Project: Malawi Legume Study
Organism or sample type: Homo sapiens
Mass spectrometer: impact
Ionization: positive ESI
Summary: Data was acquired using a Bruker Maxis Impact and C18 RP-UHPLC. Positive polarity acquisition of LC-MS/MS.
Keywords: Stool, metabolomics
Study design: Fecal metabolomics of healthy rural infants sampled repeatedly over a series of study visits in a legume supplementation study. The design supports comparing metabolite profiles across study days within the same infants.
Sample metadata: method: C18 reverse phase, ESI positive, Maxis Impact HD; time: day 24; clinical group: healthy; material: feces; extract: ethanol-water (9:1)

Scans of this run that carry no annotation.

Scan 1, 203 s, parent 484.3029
83.053  8.1; 117.994  7.6; 141.018  7.0; 151.038  10.5; 155.107  7.3; 156.075  11.0; 173.089  13.4; 177.022  8.7; 179.083  11.6; 185.098  7.0; 215.024  9.6; 219.086  9.3; 239.113  7.8; 242.975  7.8; 246.926  8.4; 257.769  7.6; 258.148  9.3; 334.085  9.6; 337.107  9.0; 344.129  7.8; 344.898  7.6; 361.138  14.0; 367.153  7.6; 369.149  9.3; 372.777  7.3; 374.976  7.6; 375.017  7.8; 410.198  10.2; 420.296  8.7; 438.295  9.0; 438.888  8.1; 439.299  7.8; 466.311  7.8; 473.041  8.7; 477.996  8.1; 484.298  100.0

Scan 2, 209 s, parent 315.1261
105.033  11.0; 149.059  100.0; 150.064  11.1; 177.039  2.0; 223.097  2.2; 278.188  2.2; 313.142  2.9

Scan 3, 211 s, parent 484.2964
110.075  6.5; 119.091  7.7; 121.045  6.3; 156.074  9.1; 195.002  5.6; 209.050  7.7; 211.188  7.9; 215.025  6.1; 230.998  6.5; 243.921  6.3; 274.844  5.8; 288.128  6.8; 289.153  7.0; 290.154  6.5; 314.063  5.1; 335.001  11.9; 336.997  5.1; 337.106  7.9; 348.933  6.1; 357.217  7.7; 360.137  16.6; 373.044  6.1; 384.209  6.8; 390.021  6.8; 398.036  6.5; 401.133  7.5; 406.254  6.3; 421.291  5.1; 438.303  7.0; 440.971  5.8; 449.276  5.8; 452.250  5.4; 466.284  6.5; 482.266  5.6; 482.319  5.6; 484.300  100.0

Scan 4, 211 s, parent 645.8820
133.084  5.4; 144.079  11.5; 149.057  14.8; 177.117  5.8; 183.107  6.3; 215.024  4.7; 218.096  7.6; 254.144  6.1; 315.124  7.9; 329.157  5.8; 334.100  5.4; 337.108  52.8; 380.668  6.7; 441.487  6.5; 443.086  5.6; 450.833  5.8; 455.125  4.9; 467.238  7.9; 482.201  6.3; 483.183  5.8; 487.552  5.4; 515.936  5.4; 519.202  5.2; 521.271  4.9; 567.944  6.1; 569.016  7.9; 571.026  4.9; 571.326  8.1; 598.621  6.3; 604.333  5.8; 619.288  5.8; 626.387  6.5; 637.383  21.4; 643.404  5.4; 643.952  9.4; 644.010  100.0

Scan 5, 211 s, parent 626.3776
227.925  2.6; 243.943  4.7; 245.939  8.9; 246.920  4.2; 247.932  4.6; 267.938  2.1; 269.941  3.8; 274.933  2.5; 287.941  2.7; 289.941  4.0; 290.930  2.6; 311.944  2.2; 331.951  3.7; 351.956  2.5; 353.956  2.4; 393.970  3.9; 394.979  3.3; 411.980  2.5; 479.002  2.2; 540.003  3.0; 541.008  11.4; 542.017  2.4; 559.022  4.3; 622.027  6.0; 623.031  100.0; 624.032  29.4

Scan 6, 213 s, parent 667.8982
98.060  8.9; 208.068  9.2; 228.922  8.2; 247.950  9.9; 258.035  10.9; 258.957  11.2; 269.086  10.9; 270.029  9.5; 285.073  14.1; 289.944  11.8; 331.939  9.9; 337.100  16.1; 342.704  8.6; 377.021  8.2; 380.082  8.6; 407.010  10.5; 425.901  8.9; 455.982  12.8; 479.105  8.2; 501.853  8.2; 505.045  8.6; 516.824  8.9; 517.899  8.2; 528.252  11.5; 539.485  11.2; 541.163  9.5; 553.985  8.6; 596.796  9.2; 600.738  10.9; 605.962  9.9; 622.024  100.0; 634.585  11.8; 657.902  8.9; 659.377  10.9; 665.420  8.6; 667.897  40.8

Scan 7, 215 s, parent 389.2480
113.962  5.6; 125.043  6.1; 131.005  5.4; 155.011  7.8; 164.149  5.2; 169.048  7.6; 197.015  6.5; 200.013  6.5; 222.067  5.4; 224.158  5.6; 230.919  6.3; 239.070  5.9; 242.847  6.7; 245.076  5.0; 245.929  5.4; 258.959  5.2; 266.992  5.9; 276.211  6.3; 293.085  5.2; 299.201  5.6; 324.229  5.6; 324.961  5.4; 335.236  6.1; 346.910  5.2; 347.093  5.2; 353.228  5.4; 354.255  5.6; 359.259  7.4; 360.864  8.7; 371.258  6.1; 371.756  5.6; 372.304  6.9; 375.936  6.5; 387.154  6.1; 387.239  48.8; 389.249  100.0

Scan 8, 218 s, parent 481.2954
87.042  11.3; 89.060  67.1; 102.068  29.4; 124.081  15.8; 133.085  78.5; 134.087  7.0; 138.045  6.0; 142.090  7.3; 144.077  10.8; 146.094  11.9; 153.012  5.8; 155.101  25.7; 156.077  9.7; 177.110  34.5; 178.116  5.3; 187.111  5.9; 199.126  13.8; 210.120  7.7; 221.142  18.6; 283.169  5.6; 289.149  9.7; 293.208  9.3; 301.157  9.9; 324.138  8.2; 337.107  100.0; 338.104  14.3; 360.152  8.2; 403.928  7.6; 410.061  6.6; 424.237  6.0; 439.106  6.9; 455.307  5.6; 461.151  6.1; 462.280  6.5; 466.295  6.9; 479.244  7.2

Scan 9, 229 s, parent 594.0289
89.060  2.9; 133.084  8.1; 155.098  2.2; 164.073  5.9; 166.092  3.0; 168.111  2.0; 211.122  5.0; 221.138  3.8; 343.166  100.0; 344.167  27.9; 345.172  4.9; 466.238  5.7; 467.238  6.1; 591.318  74.8; 592.265  2.6; 592.322  32.1

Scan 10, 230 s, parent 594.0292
89.060  3.8; 133.087  7.9; 164.070  3.9; 177.112  4.2; 210.115  2.7; 211.122  7.2; 221.138  3.4; 269.129  3.8; 283.146  4.2; 307.143  2.6; 337.108  2.8; 343.167  100.0; 344.171  32.6; 466.230  5.2; 467.244  6.0; 468.246  3.7; 591.318  88.3; 592.323  45.5

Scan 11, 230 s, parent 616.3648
89.058  27.3; 133.085  18.5; 186.965  16.6; 204.973  21.4; 212.915  24.2; 221.145  14.4; 229.921  30.2; 232.919  20.1; 243.942  42.3; 244.929  22.8; 245.937  100.0; 246.921  48.3; 247.931  41.3; 248.917  22.0; 254.925  17.7; 265.942  18.7; 267.942  15.2; 269.938  34.7; 274.930  16.2; 287.948  46.6; 288.928  16.4; 289.940  26.7; 309.954  31.0; 311.935  15.6; 331.956  34.1; 349.969  19.1; 351.961  35.5; 371.965  15.8; 393.974  41.7; 413.982  18.9; 415.977  18.7; 455.989  18.9; 475.992  26.5; 477.997  16.4; 540.004  54.4; 558.015  33.1

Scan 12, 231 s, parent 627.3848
87.046  5.7; 89.059  16.3; 90.066  8.0; 133.084  19.4; 135.080  5.9; 144.078  5.7; 156.104  6.9; 162.966  5.5; 166.093  8.2; 167.089  6.5; 177.112  10.2; 199.125  5.7; 210.115  6.9; 221.135  10.2; 232.954  6.3; 243.939  9.2; 265.173  5.9; 280.824  8.4; 287.943  5.7; 291.932  8.2; 309.190  5.9; 330.959  12.7; 337.095  7.5; 351.963  7.5; 412.230  8.2; 415.980  6.3; 441.220  6.1; 457.981  6.5; 534.456  6.3; 539.961  6.3; 542.005  6.5; 587.195  6.3; 617.358  5.9; 622.020  7.1; 624.036  100.0; 625.034  10.4

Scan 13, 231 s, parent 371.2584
95.089  12.4; 114.069  12.8; 143.088  13.7; 146.098  12.0; 147.115  31.6; 150.061  12.8; 159.117  22.6; 163.112  12.0; 172.114  12.4; 186.948  12.8; 192.069  16.2; 195.956  13.7; 212.908  18.4; 239.183  11.5; 245.912  12.0; 247.931  14.1; 294.199  17.9; 296.937  13.2; 307.245  23.5; 309.946  15.0; 334.945  16.2; 335.232  50.4; 336.240  16.2; 338.219  11.5; 343.266  15.4; 348.420  14.1; 349.002  42.3; 349.093  14.1; 351.417  12.4; 353.250  100.0; 354.246  18.8; 358.007  19.2; 360.019  12.4; 371.255  66.3

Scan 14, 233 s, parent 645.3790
89.063  38.6; 114.065  21.8; 133.087  100.0; 144.074  20.2; 157.104  23.5; 166.089  26.9; 177.115  32.8; 183.076  20.2; 190.956  21.0; 199.133  39.5; 200.073  23.5; 222.138  21.0; 232.139  22.7; 243.152  21.8; 251.054  21.0; 265.172  26.0; 280.157  31.1; 294.689  33.6; 307.022  28.6; 307.146  20.2; 328.146  29.4; 331.134  20.2; 337.102  66.4; 351.023  21.8; 379.112  26.0; 387.118  21.0; 393.161  21.0; 476.995  22.7; 491.500  21.8; 550.223  25.2; 555.953  23.5; 573.014  23.5; 586.156  28.6; 625.318  21.8; 625.771  32.8; 642.030  29.4

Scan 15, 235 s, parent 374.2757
95.085  3.9; 107.085  3.2; 119.084  3.5; 121.103  2.1; 131.086  2.6; 133.100  2.5; 135.115  2.8; 143.085  3.4; 145.100  5.1; 147.116  5.7; 149.054  2.7; 157.098  3.0; 159.114  5.5; 161.130  2.8; 171.114  3.1; 183.115  2.8; 185.136  3.9; 186.134  2.0; 187.147  3.6; 199.149  3.6; 201.163  2.6; 209.135  4.1; 213.164  7.3; 214.162  3.4; 227.145  2.4; 241.191  3.9; 245.151  5.7; 255.207  2.0; 261.185  2.7; 319.242  2.2; 337.252  4.3; 338.253  2.9; 355.263  100.0; 356.267  24.8; 357.273  2.1; 374.278  8.1

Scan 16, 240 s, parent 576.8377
80.054  28.8; 89.060  59.1; 102.070  19.8; 124.079  25.1; 131.068  18.3; 133.085  100.0; 134.088  10.8; 144.077  20.4; 146.095  24.8; 155.070  17.0; 155.101  17.3; 177.107  48.9; 188.107  20.1; 209.093  10.8; 210.118  13.9; 221.131  12.4; 232.125  24.8; 251.813  11.1; 254.146  26.9; 278.171  11.1; 287.175  10.2; 300.024  12.1; 303.069  9.9; 312.703  12.1; 318.666  9.9; 331.037  13.9; 338.831  10.5; 375.243  12.1; 375.724  10.8; 399.045  10.2; 445.048  17.3; 465.564  10.5; 505.979  13.0; 506.940  11.5; 567.320  10.2; 576.832  10.2

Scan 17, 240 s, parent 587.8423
80.054  7.4; 89.059  25.9; 121.093  4.6; 123.118  4.1; 124.061  4.6; 131.070  3.4; 133.086  18.8; 134.092  4.4; 144.077  7.9; 164.069  9.1; 166.090  7.2; 175.094  5.5; 177.111  10.8; 188.103  15.7; 211.125  6.2; 221.136  6.9; 225.140  3.9; 230.045  4.4; 232.126  4.8; 246.917  4.6; 254.138  6.5; 272.835  3.7; 281.231  4.2; 324.155  3.5; 325.155  5.1; 335.207  3.9; 337.111  3.4; 343.165  100.0; 344.168  13.3; 383.204  3.6; 418.678  4.8; 462.192  4.2; 466.237  10.5; 467.242  3.9; 502.328  4.0; 586.053  8.6

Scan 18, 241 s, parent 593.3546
80.056  2.4; 87.041  3.0; 89.060  18.6; 102.067  3.2; 117.092  4.5; 124.077  2.9; 131.070  3.2; 133.086  19.9; 134.088  3.6; 144.077  2.8; 146.093  5.0; 155.102  2.8; 164.072  4.7; 166.086  2.7; 168.107  2.6; 177.113  10.0; 188.101  3.8; 199.126  5.0; 210.114  5.2; 211.126  5.3; 221.135  4.9; 232.130  3.9; 265.139  2.9; 265.168  5.5; 269.128  2.3; 270.136  3.4; 284.152  2.4; 343.165  100.0; 344.168  25.1; 345.168  4.3; 466.237  5.4; 467.246  3.1; 468.238  2.8; 529.216  2.7; 591.252  5.0; 591.317  57.0

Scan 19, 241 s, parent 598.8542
80.054  19.8; 81.061  9.6; 89.060  100.0; 95.039  9.6; 102.066  23.6; 124.083  40.2; 133.085  98.8; 137.074  13.7; 144.077  48.4; 146.093  14.9; 155.102  14.0; 166.092  20.1; 177.112  53.7; 179.011  10.2; 200.101  9.6; 210.118  21.9; 221.137  23.9; 232.135  14.3; 235.785  10.2; 243.132  10.2; 265.162  15.2; 276.165  12.0; 278.171  9.6; 287.186  13.1; 294.822  9.6; 299.142  21.3; 300.158  9.9; 309.177  14.9; 313.166  9.6; 325.703  13.1; 336.869  11.1; 364.204  10.5; 559.311  17.2; 594.335  16.6; 594.583  12.0; 595.333  13.7

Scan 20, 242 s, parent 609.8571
80.055  27.2; 89.059  71.7; 102.068  43.7; 117.089  24.3; 124.081  28.0; 131.073  14.5; 133.085  100.0; 144.077  20.5; 146.094  34.4; 155.094  23.4; 166.095  18.8; 177.115  67.0; 188.102  22.0; 190.120  28.3; 199.122  19.4; 199.241  11.6; 212.140  10.7; 219.119  13.3; 221.140  20.8; 222.140  11.0; 232.129  20.8; 254.138  36.4; 265.164  34.4; 271.176  17.9; 287.180  11.8; 298.170  26.3; 327.697  11.8; 349.166  10.4; 351.921  9.8; 369.700  10.4; 423.251  9.8; 469.084  11.0; 550.000  10.1; 551.284  11.3; 566.640  11.3; 608.312  12.4

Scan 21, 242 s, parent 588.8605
80.055  5.1; 89.060  16.4; 90.061  2.6; 102.067  5.7; 107.079  2.5; 124.082  4.9; 133.087  12.6; 137.067  2.4; 146.097  5.7; 155.100  3.8; 164.072  5.7; 166.089  3.6; 177.112  7.7; 210.117  2.4; 211.121  3.7; 237.072  2.5; 243.149  3.7; 262.994  2.4; 265.164  3.3; 269.136  2.9; 329.204  2.3; 343.103  2.7; 343.166  100.0; 344.170  13.7; 345.171  7.3; 392.189  4.0; 415.247  3.2; 423.206  2.4; 464.225  3.4; 465.237  2.4; 466.231  16.0; 467.243  7.8; 477.318  3.1; 558.020  3.4; 586.046  9.1; 587.274  4.1

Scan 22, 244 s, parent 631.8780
80.055  16.3; 87.042  9.9; 89.059  100.0; 90.062  9.3; 102.069  34.8; 124.081  47.0; 133.086  48.0; 134.086  11.3; 137.061  7.6; 137.105  8.0; 144.079  24.1; 146.095  11.5; 161.114  9.3; 166.082  13.6; 168.107  15.1; 177.111  57.1; 178.116  8.9; 196.080  7.6; 199.128  10.3; 210.113  10.9; 221.130  29.7; 243.149  23.7; 247.173  7.8; 257.814  8.9; 277.827  7.6; 287.703  9.5; 311.213  8.2; 315.206  9.5; 316.854  8.5; 327.205  7.4; 329.207  9.1; 371.229  9.7; 437.243  12.2; 571.282  9.3; 602.823  7.6; 626.131  7.6

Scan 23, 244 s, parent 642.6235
80.057  15.2; 87.043  48.1; 89.059  85.2; 117.095  16.1; 124.080  20.6; 133.086  100.0; 144.078  45.7; 146.094  26.8; 155.087  15.2; 169.097  15.2; 177.114  25.5; 188.102  30.9; 198.091  16.1; 201.099  23.0; 218.101  14.4; 221.132  17.7; 224.768  18.1; 232.131  18.9; 233.137  20.2; 235.792  19.3; 287.150  18.1; 300.863  26.8; 309.194  20.2; 331.158  15.2; 380.713  15.6; 487.310  16.1; 580.846  15.2; 627.281  16.5

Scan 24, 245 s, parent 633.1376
80.055  7.5; 89.061  70.7; 102.069  40.8; 111.078  8.4; 117.093  16.3; 124.078  26.7; 133.086  100.0; 134.090  11.3; 146.094  36.2; 152.058  7.3; 155.099  18.5; 169.103  10.2; 177.113  81.0; 178.119  12.6; 191.119  7.5; 199.126  28.9; 221.140  24.9; 235.815  7.3; 243.154  22.1; 247.821  8.4; 254.148  7.3; 265.168  24.5; 272.837  8.6; 300.859  8.6; 314.039  7.7; 328.679  8.4; 337.108  14.6; 338.101  7.7; 350.224  9.7; 353.208  8.8; 358.705  7.3; 372.183  9.7; 387.199  7.3; 389.265  9.1; 391.204  7.5; 622.035  9.7

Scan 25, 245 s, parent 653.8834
80.055  14.0; 87.043  3.6; 89.060  27.0; 102.069  5.4; 117.092  8.8; 124.081  3.2; 133.085  33.2; 166.088  5.1; 177.114  22.9; 188.101  6.6; 190.122  5.8; 199.125  9.8; 210.118  3.2; 221.139  18.7; 243.154  6.2; 248.805  3.2; 250.801  3.2; 254.147  6.9; 263.140  5.9; 265.162  8.8; 273.165  3.3; 276.159  6.0; 286.186  3.6; 305.171  4.1; 309.168  5.3; 337.106  100.0; 338.111  24.5; 339.115  5.1; 408.238  3.3; 420.262  3.4; 437.231  4.5; 521.802  3.2; 542.187  3.4; 643.654  3.6; 648.377  4.5; 649.389  4.2

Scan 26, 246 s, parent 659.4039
87.043  24.3; 89.059  59.9; 102.068  24.1; 118.092  7.2; 124.078  10.9; 133.086  100.0; 137.050  8.0; 144.079  18.9; 146.093  20.9; 166.094  17.1; 168.109  8.7; 177.112  33.8; 178.122  11.1; 188.101  16.7; 188.952  7.6; 190.119  8.1; 201.113  7.0; 210.119  11.9; 221.130  8.6; 232.133  20.7; 243.153  31.6; 254.146  12.3; 254.251  8.0; 265.166  19.7; 271.976  7.4; 276.158  8.0; 294.838  9.9; 301.843  7.0; 317.177  7.4; 337.107  8.1; 340.963  7.0; 351.076  11.3; 490.599  7.2; 503.323  7.2; 643.623  7.4; 648.356  7.8

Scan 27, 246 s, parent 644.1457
80.055  16.0; 87.046  31.4; 89.059  88.7; 102.070  38.8; 124.080  15.4; 133.086  100.0; 134.092  18.5; 142.070  9.9; 146.094  51.0; 155.098  47.9; 168.110  16.0; 177.114  55.1; 188.093  10.2; 199.079  10.7; 199.124  53.7; 221.139  53.2; 232.122  8.8; 242.152  8.5; 265.153  11.8; 279.837  8.5; 283.129  8.8; 285.841  8.8; 287.158  15.7; 287.194  20.9; 300.194  12.7; 309.191  8.5; 309.838  9.6; 334.710  10.2; 337.098  8.5; 395.240  11.0; 449.131  10.7; 489.144  9.6; 489.400  10.2; 495.265  10.7; 591.355  11.8; 642.360  13.8

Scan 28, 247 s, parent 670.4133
80.053  19.8; 89.059  100.0; 90.065  12.4; 102.069  31.0; 124.078  20.4; 125.084  16.7; 131.066  12.9; 133.087  93.4; 134.098  11.8; 146.104  14.9; 156.106  12.6; 157.088  12.9; 166.092  53.2; 177.113  99.1; 178.112  15.2; 221.134  40.2; 222.801  10.3; 232.128  21.3; 243.160  24.1; 244.142  13.2; 250.076  12.1; 252.180  10.3; 266.174  21.8; 283.178  15.2; 298.172  10.3; 314.864  16.1; 323.854  11.5; 331.186  15.8; 335.695  14.4; 351.936  10.3; 529.318  12.1; 563.928  15.8; 622.031  29.0; 623.030  11.5; 663.126  11.8; 665.896  18.7

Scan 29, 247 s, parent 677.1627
80.054  18.9; 87.045  17.5; 89.060  78.0; 102.068  29.7; 117.091  11.5; 124.081  26.8; 131.070  9.7; 133.086  100.0; 134.088  7.8; 146.093  13.2; 155.101  14.1; 164.111  5.6; 168.110  10.7; 175.096  9.6; 177.112  72.3; 178.114  7.9; 190.120  5.9; 199.124  34.0; 210.117  7.8; 212.130  8.8; 219.113  7.8; 221.139  35.9; 232.126  9.7; 243.152  27.6; 254.144  11.9; 263.149  6.5; 265.167  13.5; 287.181  5.8; 323.844  8.4; 327.199  9.9; 329.863  6.5; 337.103  22.8; 365.139  25.0; 366.147  9.0; 670.409  5.8; 674.661  7.2

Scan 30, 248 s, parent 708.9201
80.054  18.1; 89.058  72.8; 124.081  34.0; 133.086  100.0; 143.066  16.4; 144.078  23.2; 166.089  35.0; 168.106  33.5; 177.112  61.2; 188.107  30.7; 190.118  16.4; 193.115  17.4; 199.126  30.0; 208.125  10.6; 213.794  11.6; 221.139  18.6; 238.164  16.4; 254.144  15.6; 265.141  11.6; 287.170  15.6; 300.194  13.1; 307.861  13.1; 309.174  11.3; 320.182  10.3; 353.222  11.3; 365.133  10.6; 375.202  15.4; 569.319  15.6; 591.373  11.3; 596.620  11.6; 653.451  11.6; 657.372  12.8; 697.904  11.8; 703.183  16.4; 706.437  29.0; 707.393  14.1
